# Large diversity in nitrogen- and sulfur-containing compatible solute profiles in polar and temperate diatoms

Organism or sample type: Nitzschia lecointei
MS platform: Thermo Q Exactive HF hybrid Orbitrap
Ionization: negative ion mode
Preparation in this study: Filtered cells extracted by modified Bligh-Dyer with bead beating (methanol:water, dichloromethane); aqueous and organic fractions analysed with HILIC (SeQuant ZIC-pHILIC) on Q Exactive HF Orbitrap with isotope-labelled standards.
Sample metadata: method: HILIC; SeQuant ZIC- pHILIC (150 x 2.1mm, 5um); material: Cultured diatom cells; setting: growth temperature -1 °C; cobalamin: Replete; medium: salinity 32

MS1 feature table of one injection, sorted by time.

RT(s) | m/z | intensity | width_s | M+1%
39 | 61.017 | 4.6e5 | 8 | -
39 | 136.051 | 4.5e5 | 8 | -
39 | 81.045 | 4.2e5 | 4 | -
39 | 110.035 | 4.2e5 | 8 | -
39 | 163.062 | 4.1e5 | 9 | -
39 | 95.024 | 3.9e5 | 6 | -
39 | 111.055 | 3.8e5 | 6 | -
39 | 99.019 | 3.8e5 | 5 | -
39 | 138.066 | 3.3e5 | 8 | -
40 | 60.967 | 6.5e5 | 5 | -
40 | 61.017 | 4.2e5 | 5 | -
40 | 118.932 | 9.6e4 | 14 | -
41 | 239.140 | 1.5e5 | 8 | -
41 | 277.145 | 1.2e5 | 8 | -
43 | 60.978 | 2.1e5 | 29 | -
43 | 157.012 | 9.7e4 | 10 | -
44 | 61.009 | 1.4e5 | 7 | -
44 | 101.023 | 1.2e5 | 16 | -
45 | 227.541 | 1.8e5 | 14 | -
46 | 118.926 | 2.0e5 | 46 | -
46 | 60.973 | 1.5e5 | 9 | -
47 | 60.869 | 6.9e5 | 11 | -
47 | 227.201 | 1.5e5 | 21 | -
48 | 201.906 | 1.1e5 | 5 | -
50 | 146.965 | 3.5e5 | 46 | -
52 | 210.059 | 4.7e5 | 10 | -
52 | 141.001 | 2.2e5 | 6 | -
52 | 283.638 | 1.5e5 | 33 | -
53 | 132.056 | 6.9e5 | 4 | -
53 | 145.051 | 4.7e5 | 5 | -
53 | 61.036 | 3.0e5 | 23 | -
53 | 186.078 | 2.5e5 | 6 | -
53 | 159.067 | 2.1e5 | 8 | -
53 | 122.035 | 1.9e5 | 10 | -
53 | 283.630 | 9.7e4 | 6 | -
54 | 82.040 | 6.5e5 | 4 | -
54 | 92.024 | 4.4e5 | 6 | -
54 | 147.067 | 2.3e5 | 15 | -
54 | 65.997 | 2.2e5 | 9 | -
54 | 178.902 | 1.2e5 | 7 | -
54 | 148.112 | 1.1e5 | 5 | -
57 | 206.163 | 1.6e5 | 17 | -
58 | 167.057 | 7.3e4 | 7 | -
59 | 227.536 | 2.1e5 | 10 | -
60 | 213.074 | 3.6e5 | 12 | -
63 | 107.024 | 1.6e5 | 19 | -
63 | 283.630 | 9.7e4 | 9 | -
63 | 120.056 | 4.1e5 | 9 | -
63 | 131.035 | 2.2e5 | 11 | -
65 | 136.891 | 1.3e5 | 20 | -
65 | 239.140 | 1.2e5 | 12 | -
66 | 146.965 | 4.2e5 | 44 | -
66 | 227.532 | 1.9e5 | 20 | -
67 | 60.957 | 2.4e5 | 17 | -
70 | 61.027 | 3.3e5 | 34 | -
70 | 227.202 | 1.5e5 | 18 | -
70 | 87.019 | 7.6e4 | 7 | -
72 | 61.017 | 5.4e5 | 34 | -
74 | 60.947 | 2.4e5 | 8 | -
75 | 214.081 | 2.2e5 | 13 | -
75 | 157.012 | 1.1e5 | 6 | -
75 | 138.019 | 9.8e4 | 15 | -
76 | 60.869 | 6.5e5 | 6 | -
76 | 138.910 | 1.3e5 | 15 | -
77 | 82.029 | 6.4e5 | 5 | -
77 | 121.051 | 6.1e5 | 8 | -
77 | 105.045 | 6.0e5 | 9 | -
77 | 148.051 | 5.8e5 | 5 | -
77 | 136.051 | 5.8e5 | 5 | -
77 | 163.062 | 5.6e5 | 4 | -
77 | 81.045 | 5.4e5 | 5 | -
77 | 111.055 | 5.3e5 | 4 | -
77 | 110.035 | 5.1e5 | 7 | -
77 | 150.067 | 4.5e5 | 7 | -
77 | 147.067 | 4.3e5 | 6 | -
77 | 95.024 | 4.3e5 | 5 | -
77 | 134.035 | 3.9e5 | 4 | -
77 | 138.066 | 3.8e5 | 4 | -
77 | 107.024 | 3.4e5 | 5 | -
77 | 124.051 | 3.3e5 | 6 | -
77 | 206.163 | 9.7e4 | 26 | -
79 | 117.928 | 4.9e5 | 50 | -
79 | 213.074 | 2.6e5 | 6 | -
80 | 239.140 | 1.2e5 | 23 | -
81 | 118.040 | 4.3e5 | 11 | -
82 | 60.957 | 2.6e5 | 20 | -
84 | 60.869 | 6.6e5 | 6 | -
85 | 137.940 | 1.5e5 | 44 | -
86 | 61.005 | 2.4e5 | 11 | -
87 | 91.029 | 6.2e5 | 5 | -
87 | 82.040 | 5.2e5 | 5 | -
87 | 61.027 | 3.4e5 | 30 | -
87 | 145.051 | 3.2e5 | 5 | -
87 | 120.056 | 3.0e5 | 5 | -
87 | 107.043 | 2.6e5 | 4 | -
87 | 60.979 | 2.5e5 | 12 | -
87 | 171.067 | 1.6e5 | 5 | -
87 | 186.078 | 1.5e5 | 5 | -
87 | 124.051 | 1.5e5 | 15 | -
87 | 99.019 | 1.2e5 | 7 | -
87 | 87.008 | 8.5e4 | 11 | -
87 | 227.526 | 1.9e5 | 14 | -
88 | 89.023 | 9.6e4 | 8 | -
91 | 60.978 | 2.6e5 | 24 | -
94 | 132.056 | 6.2e5 | 6 | -
94 | 131.035 | 3.1e5 | 7 | -
94 | 130.040 | 3.1e5 | 13 | -
94 | 157.051 | 2.5e5 | 3 | -
94 | 148.051 | 1.9e5 | 12 | -
94 | 115.039 | 8.6e4 | 5 | -
95 | 213.074 | 2.0e5 | 11 | -
96 | 283.637 | 8.9e4 | 14 | -
97 | 65.997 | 2.1e5 | 6 | -
97 | 227.527 | 1.3e5 | 8 | -
98 | 101.023 | 9.8e4 | 41 | -
99 | 133.051 | 2.1e5 | 9 | -
99 | 135.067 | 8.8e4 | 8 | -
100 | 60.869 | 6.9e5 | 16 | -
100 | 412.967 | 6.2e5 | 6 | -
100 | 368.977 | 6.0e5 | 6 | -
100 | 568.403 | 2.7e5 | 6 | -
100 | 268.983 | 2.7e5 | 6 | -
100 | 265.148 | 2.0e5 | 7 | -
100 | 214.082 | 1.8e5 | 6 | -
101 | 312.973 | 1.7e5 | 4 | -
101 | 195.905 | 1.3e5 | 7 | -
101 | 136.891 | 1.2e5 | 16 | -
102 | 785.453 | 2.3e5 | 6 | 55
102 | 134.987 | 1.4e5 | 4 | -
102 | 161.913 | 1.1e5 | 7 | -
104 | 60.869 | 5.7e5 | 5 | -
104 | 145.051 | 3.2e5 | 16 | -
104 | 110.035 | 2.3e5 | 3 | -
104 | 171.067 | 2.2e5 | 12 | -
104 | 159.067 | 2.2e5 | 5 | -
104 | 163.062 | 2.1e5 | 14 | -
104 | 109.941 | 1.2e5 | 7 | -
105 | 301.218 | 3.4e5 | 5 | -
105 | 213.074 | 2.0e5 | 13 | -
107 | 277.145 | 2.6e5 | 8 | -
107 | 273.186 | 2.0e5 | 8 | -
108 | 325.202 | 4.3e5 | 8 | -
108 | 227.523 | 2.2e5 | 16 | -
108 | 322.244 | 1.6e5 | 6 | -
108 | 240.829 | 1.1e5 | 4 | -
109 | 227.201 | 6.4e5 | 7 | 20
109 | 225.186 | 3.1e5 | 6 | -
109 | 136.051 | 2.7e5 | 7 | -
109 | 203.180 | 1.6e5 | 5 | -
109 | 207.139 | 1.2e5 | 4 | -
110 | 293.176 | 6.7e5 | 7 | -
110 | 60.947 | 3.7e5 | 7 | -
110 | 269.213 | 2.7e5 | 10 | -
110 | 287.166 | 2.3e5 | 7 | -
110 | 267.197 | 1.2e5 | 9 | -
110 | 65.013 | 4.8e5 | 4 | -
110 | 82.029 | 4.1e5 | 4 | -
110 | 120.056 | 3.4e5 | 19 | -
110 | 284.268 | 3.2e5 | 140 | -
110 | 61.005 | 2.1e5 | 33 | -
110 | 114.019 | 2.0e5 | 8 | -
110 | 148.051 | 1.9e5 | 10 | -
110 | 122.035 | 1.5e5 | 8 | -
110 | 223.170 | 1.3e5 | 6 | -
110 | 273.150 | 1.3e5 | 5 | -
111 | 295.192 | 3.0e5 | 5 | -
112 | 347.187 | 3.8e5 | 14 | -
112 | 261.150 | 3.1e5 | 7 | -
112 | 187.133 | 2.3e5 | 5 | -
112 | 241.181 | 2.2e5 | 9 | -
112 | 347.223 | 2.1e5 | 6 | -
112 | 291.197 | 1.7e5 | 10 | -
112 | 336.226 | 1.2e5 | 7 | -
112 | 377.292 | 9.5e4 | 5 | -
113 | 60.869 | 5.7e5 | 8 | -
113 | 185.154 | 4.2e5 | 8 | -
113 | 435.412 | 3.5e5 | 7 | -
113 | 331.192 | 2.5e5 | 15 | -
113 | 401.088 | 1.5e5 | 5 | -
114 | 527.254 | 5.5e5 | 8 | -
114 | 335.223 | 2.7e5 | 8 | -
114 | 359.223 | 2.6e5 | 8 | -
114 | 271.228 | 1.7e5 | 10 | -
114 | 551.254 | 1.5e5 | 5 | -
114 | 277.181 | 1.3e5 | 5 | -
115 | 263.166 | 5.5e5 | 9 | -
115 | 132.056 | 4.9e5 | 10 | -
115 | 547.223 | 3.7e5 | 7 | -
115 | 61.027 | 2.4e5 | 21 | -
115 | 171.067 | 1.9e5 | 7 | -
115 | 227.518 | 1.7e5 | 15 | -
115 | 253.145 | 1.3e5 | 11 | -
116 | 186.154 | 3.7e5 | 8 | -
116 | 307.192 | 2.2e5 | 11 | -
116 | 233.118 | 1.9e5 | 7 | -
116 | 265.181 | 1.7e5 | 5 | -
116 | 283.192 | 9.1e4 | 4 | -
117 | 173.118 | 3.8e5 | 6 | -
117 | 148.952 | 1.2e5 | 6 | -
118 | 60.869 | 6.7e5 | 5 | -
